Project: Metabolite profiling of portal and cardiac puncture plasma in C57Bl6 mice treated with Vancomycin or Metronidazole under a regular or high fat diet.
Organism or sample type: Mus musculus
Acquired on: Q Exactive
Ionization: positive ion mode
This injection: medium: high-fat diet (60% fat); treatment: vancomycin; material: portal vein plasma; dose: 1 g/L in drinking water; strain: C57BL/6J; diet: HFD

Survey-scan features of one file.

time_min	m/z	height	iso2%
8.52	428.331	1.8e5	-
8.53	214.058	2.1e6	7
8.53	292.203	1.1e6	-
8.53	113.070	3.2e5	-
8.53	273.047	1.8e5	-
8.54	562.339	1.5e6	-
8.54	100.111	1.8e5	-
8.54	146.080	6.2e5	-
8.54	301.209	2.0e5	-
8.56	387.305	2.3e5	-
8.57	245.074	3.5e5	-
8.60	343.085	1.6e6	10
8.60	327.111	1.3e6	5
8.60	609.251	2.9e5	-
8.60	540.327	2.7e5	-
8.60	144.556	2.5e5	-
8.60	288.103	3.8e5	-
8.60	154.067	3.5e5	-
8.61	174.580	1.8e5	-
8.61	194.095	2.5e5	-
8.61	272.206	1.9e5	-
8.61	198.087	3.7e5	-
8.61	173.091	1.7e5	-
8.62	132.076	1.1e6	-
8.63	102.127	2.5e6	-
8.63	216.062	1.2e6	-
8.64	355.009	3.4e5	53
8.64	217.103	1.7e5	-
8.64	221.168	1.4e6	-
8.65	584.353	1.5e6	-
8.65	255.089	6.7e5	-
8.65	277.071	4.8e5	-
8.65	262.127	2.6e5	-
8.65	293.045	2.1e5	-
8.65	167.012	4.0e5	-
8.65	246.132	2.6e5	-
8.65	144.101	1.9e5	-
8.66	245.159	2.9e5	-
8.66	128.019	2.8e5	-
8.66	110.008	2.5e5	-
8.67	104.106	1.2e6	-
8.67	585.355	3.2e5	-
8.67	253.182	3.4e5	-
8.68	256.211	8.7e5	-
8.68	110.008	6.8e5	-
8.68	261.143	2.4e5	-
8.68	176.127	1.6e5	-
8.69	284.206	4.5e5	-
8.69	104.106	1.0e6	-
8.70	128.019	1.2e6	-
8.70	85.028	2.9e5	-
8.70	192.061	6.0e5	-
8.70	146.980	2.3e5	-
8.70	196.153	2.0e5	-
8.71	144.981	3.4e5	-
8.71	276.117	1.5e6	-
8.71	94.045	3.7e5	-
8.72	128.019	1.4e6	17
8.72	110.008	1.4e6	-
8.73	167.031	1.7e5	-
8.73	205.120	1.4e6	-
8.73	129.019	2.0e5	-
8.73	265.014	1.6e5	-
8.73	226.103	8.8e5	-
8.73	85.028	8.0e5	-
8.73	100.111	2.3e5	-
8.73	112.006	2.1e5	-
8.74	169.045	8.5e5	-
8.74	407.236	5.7e5	-
8.74	152.038	3.7e5	-
8.74	330.146	3.5e5	-
8.74	145.049	6.3e5	-
8.74	354.009	1.8e5	-
8.75	160.060	1.6e5	-
8.76	306.152	2.4e5	-
8.76	129.065	5.8e5	-
8.76	562.841	2.5e5	-
8.77	248.148	1.6e6	-
8.77	370.997	3.3e5	-
8.77	145.169	2.8e5	-
8.78	262.163	1.8e6	-
8.78	148.132	6.0e5	-
8.78	188.034	4.1e5	-
8.78	272.206	3.3e5	-
8.79	606.366	1.6e6	-
8.79	353.007	2.1e5	-
8.80	162.112	1.1e6	-
8.80	159.076	6.5e5	-
8.81	274.222	1.6e5	-
8.82	90.054	3.9e5	-
8.82	128.019	5.7e5	-
8.83	84.959	2.6e5	-
8.83	167.012	1.9e6	-
8.83	214.084	1.9e5	-
8.84	132.138	2.3e5	-
8.84	125.986	2.0e6	-
8.85	102.127	2.5e6	-
8.85	428.279	1.7e5	-
8.86	221.168	3.1e5	-
8.88	239.062	3.1e5	-
8.89	128.070	2.3e5	-
8.90	189.086	5.1e5	-
8.90	176.127	1.9e5	-
8.90	85.027	1.9e5	-
8.90	296.053	1.7e5	-
8.90	185.097	2.0e5	-
8.90	102.091	1.9e5	-
8.90	125.020	1.8e5	-
8.91	160.058	1.9e5	-
8.91	146.080	1.9e5	-
8.91	323.215	1.3e6	-
8.91	165.119	3.9e5	-
8.91	184.093	2.5e6	-
8.91	163.109	2.5e6	-
8.91	628.378	1.8e6	-
8.91	345.197	3.6e5	-
8.91	240.179	2.7e5	-
8.92	141.065	1.8e6	-
8.92	248.147	1.1e6	-
8.92	164.118	1.0e6	-
8.92	200.067	3.8e5	-
8.92	642.393	1.7e5	-
8.93	239.147	3.0e5	-
8.93	152.946	6.1e5	-
8.93	122.546	4.7e5	-
8.93	118.064	3.2e5	-
8.93	255.942	2.7e5	-
8.93	142.069	1.6e5	-
8.94	142.026	4.6e5	-
8.94	90.525	2.0e5	-
8.95	111.039	5.7e5	-
8.95	102.033	4.1e5	-
8.95	99.531	2.2e5	-
8.95	273.953	2.0e5	-
8.96	196.153	1.6e5	-
8.96	118.086	1.0e6	-
8.96	243.181	7.9e5	-
8.96	171.005	2.3e5	-
8.97	143.996	2.0e6	-
8.97	84.959	1.6e6	-
8.97	129.978	2.4e5	-
8.97	185.022	1.1e6	-
8.97	176.164	7.2e5	-
8.97	193.973	4.5e5	-
8.99	208.038	9.7e5	-
8.99	245.074	2.8e5	-
8.99	102.127	2.5e6	-
8.99	138.054	3.6e5	-
9.00	341.289	6.6e5	-
9.00	606.365	4.5e5	-
9.00	173.078	3.7e5	-
9.00	146.979	1.6e5	-
9.01	217.103	1.7e5	-
9.01	119.089	9.8e5	-
9.01	140.067	3.5e5	-
9.04	650.391	1.4e6	-
9.04	214.084	2.0e5	-
9.04	127.122	5.5e5	-
9.05	650.892	9.5e5	-
9.05	118.065	1.8e5	-
9.06	156.041	1.5e6	-
9.06	651.394	3.9e5	-
9.07	102.033	3.0e5	-
9.07	126.989	2.5e5	-
9.07	330.146	1.9e5	-
9.09	119.083	1.7e6	-
9.09	158.039	1.8e5	-
9.10	294.211	5.4e5	-
9.10	273.119	4.8e5	-
9.10	119.091	7.2e5	-
9.10	141.071	3.5e5	-
9.11	102.127	2.2e6	-
9.12	257.139	2.3e5	-
9.13	276.201	1.9e6	-
9.13	84.959	7.9e5	-
9.13	102.127	2.3e6	-
9.14	173.091	3.3e5	-
9.15	162.112	2.7e6	-
9.15	628.879	3.1e5	-
9.16	672.404	1.1e6	-
9.16	159.123	1.7e6	-
9.16	141.113	4.2e5	-
9.17	161.139	1.2e6	-
9.17	102.127	2.5e6	-
9.18	84.959	7.1e5	-
9.18	278.217	2.9e5	-
9.19	162.112	2.5e6	-
9.20	243.181	2.5e5	-
9.20	157.169	2.2e5	-
9.20	454.281	1.7e5	-
9.21	173.078	3.8e5	-
9.21	229.117	3.1e5	-
9.22	140.105	5.7e5	-
9.22	112.086	2.4e5	-
9.24	241.030	6.3e5	-
9.25	276.099	4.0e5	-
9.25	174.134	3.9e5	-
9.26	217.153	1.7e5	-
9.27	162.112	2.1e6	-
9.27	110.581	2.0e5	-
9.28	140.607	8.7e5	-
9.28	650.892	2.8e5	-
9.28	292.196	2.1e6	-
9.28	279.202	5.9e5	-
9.28	95.060	2.4e5	-
9.28	175.108	2.2e5	-
9.28	140.603	1.9e5	-
9.29	694.416	7.8e5	-
9.29	84.959	5.6e5	-
9.29	450.210	2.4e5	-
9.29	197.100	7.7e5	-
9.30	349.228	9.2e5	-
9.30	176.115	8.6e5	-
9.30	694.918	5.8e5	-
9.30	130.097	2.8e5	-
9.30	158.092	1.6e5	-
9.31	469.291	1.9e5	-
9.32	287.140	9.5e5	5
9.32	144.101	2.3e5	-
9.32	240.028	2.0e5	-
9.33	110.071	5.6e5	-
9.33	189.134	3.5e5	-
9.33	132.101	3.1e5	-
9.33	468.956	2.7e5	-
9.33	214.084	1.8e5	-
9.34	157.073	2.3e5	-
9.36	178.058	1.3e6	-
9.36	111.055	1.7e5	-
9.36	322.152	2.3e5	-
9.38	133.096	9.6e5	-
9.38	140.999	3.7e5	-
9.39	143.996	5.8e5	-
9.39	84.959	4.4e5	-
9.40	170.024	2.6e5	-
9.41	115.086	1.5e6	-
9.41	716.429	5.1e5	-
9.42	194.032	2.0e5	-
9.42	72.080	2.2e5	-
9.42	177.060	1.8e5	-
9.43	167.012	2.2e6	-
9.43	134.100	8.7e5	-
9.43	716.931	3.6e5	-
9.43	115.086	2.1e6	-
9.43	89.107	4.7e5	-
9.43	70.065	3.3e5	-
9.44	155.078	1.0e6	-
9.44	171.052	1.8e5	-
9.44	212.102	5.0e5	-
9.44	72.080	4.7e5	-
9.44	483.632	3.9e5	-
9.46	84.959	4.1e5	-
9.46	217.103	1.6e5	-
9.47	89.107	1.1e6	-
9.47	72.080	7.8e5	-
9.50	70.065	2.3e5	-
9.51	221.148	3.3e5	-
9.51	118.064	2.1e5	-
9.52	131.089	2.3e6	-
9.52	132.076	4.5e5	-
9.52	694.415	3.9e5	-
9.52	84.959	3.8e5	-
9.53	101.107	2.5e5	-
9.53	84.080	2.7e6	-
9.53	129.102	2.5e6	-
9.53	118.086	1.2e6	-
9.53	191.076	7.9e5	-
9.53	231.064	5.4e5	-
9.54	293.216	2.5e5	-
9.54	477.268	1.9e5	-
9.54	499.250	1.7e5	-
9.54	163.132	8.5e5	-
9.54	185.068	4.7e5	-
9.55	129.102	2.5e6	-
9.55	102.127	2.2e6	-
9.55	498.307	7.5e5	-
9.55	85.084	1.6e5	-
9.55	149.116	6.9e5	-
9.55	738.442	3.1e5	-
9.55	149.119	2.9e5	-
9.55	468.956	1.7e5	-
9.55	125.986	1.9e6	-
9.55	204.133	9.5e5	-
9.55	359.161	1.8e5	-
9.56	170.092	5.8e5	-
9.56	226.115	3.5e5	-
9.56	128.070	1.9e5	-
9.56	195.122	7.1e5	-
9.56	114.091	1.7e5	-
9.57	116.070	1.7e6	-
9.57	147.120	3.2e5	-
9.57	205.154	1.6e5	-
9.57	147.119	8.0e5	-
9.57	130.092	1.9e5	-
9.58	217.153	3.6e5	-
9.58	738.944	2.5e5	-
9.59	131.089	1.2e6	-
9.59	189.134	1.7e5	-
9.60	118.086	1.0e6	-
9.60	171.148	7.3e5	-
9.60	203.138	2.7e5	-
9.61	126.102	1.3e6	-
9.61	167.012	1.8e6	-
9.61	188.127	9.7e5	-
9.61	116.070	7.0e5	-
9.63	109.075	2.3e5	-
9.65	167.012	1.7e6	-
9.65	162.112	6.5e5	-
9.65	109.075	3.8e5	-
9.65	483.632	2.0e5	-
9.65	104.106	1.6e5	-
9.66	127.105	5.5e5	-
9.66	716.429	2.2e5	-
9.66	122.071	2.2e5	-
9.67	118.086	6.6e5	-
9.68	512.983	5.0e5	-
9.69	513.651	1.8e5	-
9.69	144.101	8.9e5	-
9.70	122.071	4.7e5	-
9.72	122.071	4.1e5	-
9.72	167.012	1.5e6	-
9.72	84.959	2.9e5	-
9.72	111.039	2.7e5	-
9.72	122.546	2.3e5	-
9.74	116.070	2.3e5	-
9.76	118.086	5.0e5	-
9.76	84.959	2.9e5	-
9.76	498.641	1.9e5	-
9.78	498.307	2.4e5	-
9.80	102.127	2.3e6	-
9.80	527.658	4.1e5	-
9.81	167.012	1.6e6	-
9.81	75.099	4.9e5	-
9.81	130.086	3.8e5	-
9.81	174.159	3.1e5	-
9.82	435.110	4.8e5	9
9.82	413.128	6.7e5	8
9.82	527.992	3.3e5	-
9.83	148.042	8.2e5	5
9.84	207.068	3.0e5	-
9.85	167.012	1.4e6	-
9.86	204.146	2.0e5	-
9.87	171.148	7.0e5	-
9.87	125.986	1.4e6	-
9.89	276.153	3.6e5	-
9.91	118.086	3.9e5	-
9.91	84.959	2.6e5	-
9.91	513.317	2.1e5	-
9.91	542.333	3.0e5	-
9.93	84.959	2.6e5	-
9.94	227.112	3.5e5	-
9.96	241.153	7.2e5	-
9.96	542.668	2.7e5	-
9.96	124.086	2.2e5	-
10.00	192.073	3.2e5	-
10.01	167.012	1.1e6	-
10.01	124.086	2.6e5	-
10.01	171.148	5.8e5	-
10.01	118.086	3.3e5	-
10.04	167.012	1.2e6	-
10.05	557.342	1.6e5	-
10.07	171.148	6.0e5	-
10.07	118.086	3.2e5	-
10.07	557.007	2.1e5	-
10.08	125.986	1.2e6	-
10.09	102.127	2.2e6	-
10.09	167.012	1.1e6	-
10.09	171.148	6.1e5	-
10.11	103.122	2.6e5	-
10.12	103.123	2.8e5	-
10.13	161.128	4.4e5	-
10.13	167.012	1.1e6	-
10.16	118.086	2.9e5	-
10.18	171.148	6.1e5	-
10.19	143.154	3.1e5	-
10.24	171.148	5.9e5	-
10.24	145.096	2.4e5	-
10.24	231.169	1.7e5	-
10.24	173.078	3.5e5	-
10.24	177.122	2.6e5	-
10.27	84.959	2.1e5	-
10.27	146.164	1.6e5	-
10.28	167.012	1.1e6	-
10.29	118.086	2.8e5	-
10.29	128.070	1.7e5	-
10.31	84.959	2.1e5	-
10.32	188.115	2.1e5	-
10.35	230.156	3.1e5	-
10.36	171.148	6.2e5	-
10.36	229.153	2.8e6	-
10.37	167.012	1.1e6	-
10.38	118.086	2.7e5	-
10.40	113.107	2.5e5	-
10.43	167.012	1.1e6	-
10.43	198.123	3.9e5	-
10.43	84.959	2.1e5	-
10.44	102.127	2.2e6	-
10.47	171.148	6.1e5	-
10.47	147.112	3.6e5	-
10.49	163.132	7.1e5	-
10.50	167.012	9.9e5	-
